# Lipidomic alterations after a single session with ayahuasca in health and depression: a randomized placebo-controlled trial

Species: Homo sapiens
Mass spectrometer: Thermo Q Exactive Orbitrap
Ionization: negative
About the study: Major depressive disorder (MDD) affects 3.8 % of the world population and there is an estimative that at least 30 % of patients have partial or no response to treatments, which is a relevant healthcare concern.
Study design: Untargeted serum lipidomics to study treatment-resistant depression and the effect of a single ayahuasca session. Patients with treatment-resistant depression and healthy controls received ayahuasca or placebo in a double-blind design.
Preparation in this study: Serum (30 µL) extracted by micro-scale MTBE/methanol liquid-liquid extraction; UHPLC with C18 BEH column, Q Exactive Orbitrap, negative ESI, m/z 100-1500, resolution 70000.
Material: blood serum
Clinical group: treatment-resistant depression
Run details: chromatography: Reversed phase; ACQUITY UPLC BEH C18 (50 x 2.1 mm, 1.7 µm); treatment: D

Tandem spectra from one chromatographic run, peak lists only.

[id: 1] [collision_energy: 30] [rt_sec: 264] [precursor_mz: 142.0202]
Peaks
[60.0171,3]
[59.0138,100]

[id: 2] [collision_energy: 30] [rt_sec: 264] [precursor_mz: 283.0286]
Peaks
[281.2486,100]
[201.0255,6]
[59.0138,4]

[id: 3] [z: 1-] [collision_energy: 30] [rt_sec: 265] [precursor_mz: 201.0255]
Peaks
[201.0254,19]
[199.1706,3]
[174.9922,4]
[159.0148,5]
[157.0356,8]
[60.0171,2]
[59.0138,100]

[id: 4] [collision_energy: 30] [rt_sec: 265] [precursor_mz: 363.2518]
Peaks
[363.2519,15]
[292.8916,29]
[282.2522,23]
[281.2486,100]
[274.8813,15]
[232.9248,4]
[201.0256,7]
[112.9855,4]
[61.9883,4]
[59.0138,21]

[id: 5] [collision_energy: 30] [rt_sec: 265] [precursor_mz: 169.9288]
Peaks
[167.9319,2]
[153.0920,4]
[127.1127,3]
[125.0971,13]
[111.0814,2]
[89.0246,3]
[84.9512,77]
[82.9542,79]
[61.9883,100]

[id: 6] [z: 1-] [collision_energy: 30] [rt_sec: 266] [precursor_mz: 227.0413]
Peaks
[167.0197,3]
[60.0171,2]
[59.0138,100]

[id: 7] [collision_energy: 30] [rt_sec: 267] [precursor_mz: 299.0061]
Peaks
[297.2438,3]
[297.1530,4]
[218.0062,7]
[217.0028,100]
[174.9923,26]
[59.0138,57]

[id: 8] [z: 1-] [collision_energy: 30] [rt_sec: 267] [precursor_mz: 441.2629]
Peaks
[439.2380,88]
[370.8668,38]
[360.9772,9]
[359.0132,13]
[292.8917,20]
[282.2519,20]
[281.2484,46]
[276.9371,5]
[274.8810,14]
[217.0237,6]
[217.0029,100]
[202.9877,28]
[201.0254,14]
[174.9924,29]
[114.9032,6]
[112.9856,13]
[76.0071,6]
[61.9883,53]
[59.0138,85]

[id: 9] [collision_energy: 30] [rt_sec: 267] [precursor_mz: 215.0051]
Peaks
[215.0085,4]
[196.9954,3]
[174.9924,62]
[154.9472,16]
[132.9820,2]
[59.0138,100]

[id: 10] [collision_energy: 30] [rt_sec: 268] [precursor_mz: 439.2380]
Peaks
[439.2379,100]
[400.1695,2]
[397.2276,2]
[395.2106,6]
[393.1968,3]
[383.6666,2]
[359.0166,3]
[282.2533,7]
[281.2487,34]
[217.0028,11]
[174.9926,11]
[148.8638,2]
[61.9884,18]
[59.0138,27]
[57.0756,2]

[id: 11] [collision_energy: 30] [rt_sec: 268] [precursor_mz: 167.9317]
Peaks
[167.9314,4]
[153.0065,2]
[150.9887,2]
[149.0094,6]
[125.0972,7]
[94.9806,3]
[84.9512,11]
[82.9542,100]
[76.9700,6]
[61.9883,76]

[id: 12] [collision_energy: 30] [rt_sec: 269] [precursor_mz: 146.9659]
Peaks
[61.9883,100]

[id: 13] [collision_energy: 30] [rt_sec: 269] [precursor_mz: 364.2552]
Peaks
[364.2553,4]
[304.9650,2]
[293.8904,5]
[292.8916,30]
[283.2548,3]
[282.2522,23]
[281.2487,100]
[275.8804,3]
[274.8813,15]
[232.9242,4]
[201.0252,8]
[112.9854,6]
[61.9883,6]
[59.0138,19]

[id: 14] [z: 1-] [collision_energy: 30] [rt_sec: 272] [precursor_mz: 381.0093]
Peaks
[297.1527,3]
[283.2623,3]
[281.2496,3]
[274.8818,3]
[218.0063,7]
[217.0029,100]
[174.9925,11]
[61.9883,35]
[59.0138,16]

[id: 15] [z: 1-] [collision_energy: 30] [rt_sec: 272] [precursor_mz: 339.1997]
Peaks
[339.1999,100]
[313.1283,2]
[270.9275,2]
[256.9459,3]
[256.9033,2]
[255.9055,3]
[255.2335,4]
[232.9249,2]
[195.9396,2]
[194.9397,2]
[183.0117,4]
[174.9919,2]
[172.9583,2]
[84.9511,4]
[82.9539,2]
[71.0606,1]
[61.9884,9]
[59.0138,4]
[54.8999,1]

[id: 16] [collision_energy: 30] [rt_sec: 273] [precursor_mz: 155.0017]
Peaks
[60.0172,3]
[59.0138,100]

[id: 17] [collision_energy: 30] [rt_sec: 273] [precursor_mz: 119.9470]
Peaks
[119.9470,3]
[93.0346,6]
[61.9883,100]
[59.0138,19]

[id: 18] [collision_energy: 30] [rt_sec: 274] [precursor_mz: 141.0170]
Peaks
[60.0171,3]
[59.0138,100]

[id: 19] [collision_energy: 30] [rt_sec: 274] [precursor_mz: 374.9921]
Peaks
[374.9922,4]
[372.8666,2]
[316.8720,2]
[315.8716,2]
[314.8733,16]
[292.8919,8]
[274.8812,11]
[226.9877,5]
[218.0062,8]
[217.0029,100]
[174.9922,18]
[82.9540,3]
[61.9883,25]
[59.0138,35]

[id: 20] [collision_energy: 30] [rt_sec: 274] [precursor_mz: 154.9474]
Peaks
[154.9473,35]
[94.9808,2]
[60.0171,2]
[59.0138,100]

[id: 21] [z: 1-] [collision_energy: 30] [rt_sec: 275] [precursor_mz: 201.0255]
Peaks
[201.0254,20]
[199.1703,3]
[174.9924,5]
[159.0147,5]
[157.0355,7]
[60.0172,2]
[59.0138,100]

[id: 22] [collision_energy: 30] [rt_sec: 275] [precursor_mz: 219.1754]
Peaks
[219.1753,96]
[217.0029,18]
[178.9852,6]
[175.9957,11]
[174.9924,36]
[132.9816,3]
[61.9883,6]
[61.0181,3]
[60.0171,12]
[59.0138,100]

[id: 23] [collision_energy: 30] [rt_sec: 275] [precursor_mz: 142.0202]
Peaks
[60.0172,3]
[59.0138,100]

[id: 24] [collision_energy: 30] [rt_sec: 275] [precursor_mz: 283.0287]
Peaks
[281.2487,100]
[217.0027,3]
[202.9875,8]
[202.0270,10]
[201.0254,52]
[200.9449,2]
[174.9923,2]
[157.0353,3]
[59.0138,28]

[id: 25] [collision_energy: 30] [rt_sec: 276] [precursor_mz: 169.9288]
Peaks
[169.9284,3]
[167.9317,2]
[153.0921,3]
[127.1130,3]
[125.0972,11]
[111.0815,2]
[89.0244,2]
[84.9512,75]
[82.9542,81]
[61.9883,100]

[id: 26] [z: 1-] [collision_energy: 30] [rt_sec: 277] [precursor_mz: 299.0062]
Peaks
[297.2433,4]
[297.1527,4]
[218.0062,8]
[217.0028,100]
[174.9924,24]
[59.0138,57]

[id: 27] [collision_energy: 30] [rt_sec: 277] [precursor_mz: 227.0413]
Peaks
[167.0201,4]
[60.0172,2]
[59.0138,100]

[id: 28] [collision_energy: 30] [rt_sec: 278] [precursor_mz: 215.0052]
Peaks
[215.0086,2]
[174.9924,53]
[154.9473,15]
[59.0138,100]

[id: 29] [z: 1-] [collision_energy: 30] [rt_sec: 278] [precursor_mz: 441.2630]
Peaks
[370.8698,34]
[359.0149,7]
[358.2914,6]
[292.8917,19]
[276.9447,6]
[274.8807,12]
[242.0246,5]
[217.0030,100]
[202.9873,24]
[201.0251,17]
[174.9923,9]
[112.9857,12]
[87.0087,4]
[82.9543,10]
[82.0225,5]
[61.9883,59]
[59.0138,54]
[57.0575,6]

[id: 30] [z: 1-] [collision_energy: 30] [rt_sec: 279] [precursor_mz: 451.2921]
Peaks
[414.8240,8]
[413.8210,7]
[392.8503,38]
[390.8600,12]
[371.8722,6]
[370.8687,57]
[299.0271,7]
[249.8370,5]
[242.7978,6]
[189.9201,6]
[133.9857,4]
[126.9073,6]
[124.9618,5]
[94.9800,5]
[61.9883,100]
[59.0138,15]
